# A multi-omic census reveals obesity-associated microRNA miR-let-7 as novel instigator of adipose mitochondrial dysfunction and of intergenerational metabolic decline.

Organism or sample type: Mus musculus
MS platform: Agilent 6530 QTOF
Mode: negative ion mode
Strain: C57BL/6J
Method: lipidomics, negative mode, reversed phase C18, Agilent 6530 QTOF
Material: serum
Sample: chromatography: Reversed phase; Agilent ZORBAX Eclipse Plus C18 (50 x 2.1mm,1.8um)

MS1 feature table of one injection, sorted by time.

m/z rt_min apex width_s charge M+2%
203.104 12.90 1.1e3 4 - -
181.069 12.91 1.3e3 5 - -
202.035 12.91 1.3e3 9 - -
299.147 12.91 1.2e3 5 - -
465.018 12.91 1.2e3 20 - -
134.049 12.91 1.1e3 3 - -
401.128 12.91 1.1e3 4 - -
732.994 12.92 1.6e3 62 - -
239.003 12.92 1.4e3 11 - -
449.022 12.92 1.4e3 5 - -
373.201 12.92 1.2e3 24 - -
183.077 12.92 1.1e3 5 - -
605.001 12.93 2.0e3 37 - -
155.030 12.93 1.4e3 5 - -
179.059 12.93 1.4e3 3 - -
421.154 12.94 1.2e3 14 - -
142.118 12.95 1.4e3 13 - -
827.016 12.95 1.2e3 38 - -
909.024 12.95 1.1e3 5 - -
227.201 12.96 1.3e3 75 - -
447.018 12.97 3.1e3 12 - -
745.029 12.97 1.6e3 42 - -
464.135 12.98 1.6e3 45 - -
319.232 12.98 1.6e3 3 - -
400.146 12.98 1.2e3 25 - -
221.004 12.99 1.4e3 3 - -
401.133 12.99 1.1e3 15 - -
198.045 13.00 1.2e3 5 - -
282.251 13.01 1.7e3 14 - -
551.286 13.01 1.2e3 7 - -
394.979 13.01 1.2e3 14 - -
467.007 13.01 1.2e3 68 - -
448.032 13.01 1.1e3 5 - -
155.030 13.01 1.5e3 2 - -
486.991 13.01 1.4e3 22 - -
303.003 13.01 1.2e3 10 - -
157.085 13.01 1.1e3 7 - -
240.098 13.02 2.7e3 40 - -
358.996 13.02 2.0e3 27 - -
374.998 13.02 1.3e3 22 - -
373.204 13.02 1.2e3 7 - -
456.028 13.02 1.2e3 7 - -
991.005 13.02 1.1e3 6 - -
531.011 13.03 1.5e3 7 - -
422.991 13.03 1.3e3 12 - -
930.986 13.03 1.3e3 46 - -
865.020 13.03 1.2e3 4 - -
775.005 13.04 1.5e3 5 - -
859.014 13.04 1.5e3 87 - -
179.063 13.04 1.3e3 3 - -
240.980 13.05 2.6e3 48 - -
799.031 13.05 1.6e3 32 - -
174.003 13.05 1.4e3 91 - -
311.171 13.05 1.3e3 2 - -
487.306 13.06 1.7e3 17 - -
568.991 13.06 1.2e3 6 - -
353.205 13.06 1.2e3 9 - -
793.022 13.06 1.2e3 8 - -
1012.987 13.06 1.2e3 22 - -
483.138 13.06 1.1e3 6 - -
528.986 13.07 2.6e3 4 - -
101.001 13.07 2.6e3 8 - -
271.087 13.08 1.8e3 42 - -
261.139 13.08 1.4e3 6 - -
159.077 13.09 2.7e3 5 - -
212.099 13.09 1.3e3 26 - -
102.934 13.09 1.3e3 19 - -
1094.984 13.09 1.1e3 29 - -
851.001 13.09 1.1e3 17 - -
285.032 13.09 1.1e3 10 - -
289.023 13.11 1.4e3 7 - -
384.175 13.11 1.1e3 22 - -
370.013 13.11 1.1e3 7 - -
808.977 13.11 1.1e3 31 - -
283.033 13.11 3.2e3 31 - -
146.969 13.11 1.4e3 23 - -
650.993 13.11 1.4e3 47 - -
294.176 13.11 1.1e3 4 - -
553.034 13.12 2.5e3 65 - -
382.133 13.12 1.3e3 50 - -
629.020 13.12 1.2e3 10 - -
478.990 13.13 1.2e3 42 - -
299.147 13.13 1.2e3 7 - -
179.061 13.14 1.4e3 31 - -
423.119 13.14 1.4e3 5 - -
337.232 13.14 1.1e3 25 - -
815.000 13.14 1.1e3 4 - -
198.976 13.15 2.3e3 41 - -
520.968 13.15 2.1e3 61 - -
523.001 13.15 1.8e3 22 - -
449.020 13.15 1.3e3 3 - -
702.030 13.15 1.2e3 13 - -
531.010 13.16 1.5e3 16 - -
239.001 13.16 1.4e3 5 - -
445.990 13.16 1.2e3 29 - -
527.993 13.16 1.2e3 39 - -
717.037 13.17 2.2e3 96 - -
217.121 13.17 1.7e3 8 - -
456.999 13.17 1.5e3 12 - -
978.996 13.17 1.2e3 83 - -
